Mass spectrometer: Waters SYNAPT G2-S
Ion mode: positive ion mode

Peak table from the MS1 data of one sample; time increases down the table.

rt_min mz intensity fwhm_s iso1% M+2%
10.40 332.406 2.9e2 22 - -
10.43 381.080 3.3e2 19 - -
10.43 217.099 2.9e2 28 - -
10.43 204.220 2.5e2 13 - -
10.43 124.079 2.3e2 17 - -
10.46 694.201 3.2e2 21 - -
10.46 554.342 2.9e2 18 - -
10.46 517.256 2.6e2 32 - -
10.46 83.078 2.3e2 17 - -
10.50 142.079 4.2e2 40 - -
10.50 275.206 3.7e2 15 - -
10.53 982.317 4.6e2 58 - -
10.53 746.380 3.4e2 13 - -
10.53 590.437 2.3e2 11 - -
10.56 132.094 4.0e2 86 - -
10.56 116.063 4.0e2 22 - -
10.56 358.214 3.4e2 19 - -
10.56 129.095 2.2e2 34 - -
10.62 388.256 4.5e2 45 - -
10.62 584.368 4.0e2 45 - -
10.62 606.383 3.7e2 32 - -
10.62 422.472 3.5e2 17 - -
10.62 233.108 2.9e2 20 - -
10.62 363.310 2.3e2 15 - -
10.65 179.042 4.4e2 17 - -
10.65 130.042 4.4e2 11 - -
10.65 252.154 3.8e2 26 - -
10.65 324.251 3.3e2 40 - -
10.65 351.053 3.0e2 23 - -
10.68 476.315 4.0e2 19 - -
10.68 262.161 2.6e2 22 - -
10.72 299.157 3.4e2 13 - -
10.72 560.337 3.2e2 40 - -
10.72 103.948 2.7e2 28 - -
10.72 477.311 2.5e2 13 - -
10.72 241.150 2.1e2 15 - -
10.75 245.072 2.7e2 19 - -
10.75 93.037 2.4e2 26 - -
10.75 165.096 1.8e2 18 - -
10.78 604.370 3.7e2 24 - -
10.78 154.079 3.5e2 32 - -
10.78 170.122 2.9e2 24 - -
10.84 285.331 4.0e2 24 - -
10.84 127.065 3.7e2 62 - -
10.84 145.090 2.8e2 20 - -
10.87 648.395 4.5e2 40 - -
10.87 943.342 3.0e2 26 - -
10.87 399.252 2.5e2 15 - -
10.90 326.231 4.1e2 22 - -
10.90 604.365 3.8e2 39 - -
10.90 333.167 3.5e2 17 - -
10.90 400.252 3.5e2 9 - -
10.94 546.408 3.1e2 34 - -
10.97 211.139 2.6e2 28 - -
11.02 612.189 4.4e2 26 - -
11.02 437.240 2.9e2 20 - -
11.06 171.143 4.2e2 56 - -
11.09 611.193 4.6e2 16 - -
11.09 338.341 3.3e2 35 - -
11.09 197.122 3.1e2 16 - -
11.09 275.203 3.0e2 10 - -
11.12 149.017 4.0e2 30 - -
11.12 127.115 2.8e2 13 - -
11.19 141.131 4.2e2 41 - -
11.19 170.158 4.2e2 35 - -
11.19 355.070 3.9e2 13 - -
11.19 202.211 3.3e2 47 - -
11.19 510.314 2.8e2 22 - -
11.19 692.418 2.5e2 9 - -
11.19 402.412 2.3e2 22 - -
11.28 169.126 3.5e2 15 - -
11.31 516.250 4.0e2 15 - -
11.31 257.230 3.6e2 15 - -
11.31 129.095 3.3e2 15 - -
11.31 210.119 3.1e2 43 - -
11.34 393.210 4.0e2 58 - -
11.34 388.396 3.3e2 11 - -
11.34 213.201 3.3e2 30 - -
11.34 606.383 2.9e2 23 - -
11.34 119.081 2.8e2 31 - -
11.37 335.339 4.4e2 51 - -
11.37 769.257 2.9e2 19 - -
11.41 688.217 2.9e2 21 - -
11.41 481.267 2.7e2 22 - -
11.53 437.237 3.2e2 24 - -
11.56 156.070 3.6e2 9 - -
11.59 110.064 4.6e2 15 - -
11.59 158.158 4.2e2 51 - -
11.65 332.353 3.6e2 39 - -
11.65 224.124 2.9e2 20 - -
11.68 89.099 4.6e2 35 - -
11.68 183.106 3.9e2 39 - -
11.68 516.251 3.2e2 15 - -
11.71 147.161 4.3e2 51 - -
11.75 693.198 3.5e2 26 - -
11.81 381.079 3.5e2 15 - -
11.87 564.367 4.2e2 34 - -
11.87 259.279 2.7e2 9 - -
11.93 857.786 3.7e2 8 - -
11.93 364.321 3.4e2 28 - -
11.93 604.366 2.7e2 15 - -
12.00 276.916 3.3e2 13 - -
12.03 195.115 4.1e2 73 - -
12.15 711.230 3.6e2 22 - -
12.18 415.256 4.5e2 54 - -
12.18 432.282 4.5e2 43 - -
12.22 162.104 4.3e2 15 - -
12.37 202.174 4.4e2 27 - -
12.56 859.890 4.5e2 13 - -
12.56 710.222 4.2e2 20 - -
12.84 596.211 3.6e2 13 - -
12.92 306.304 3.8e2 19 - -
13.08 348.327 4.6e2 26 - -
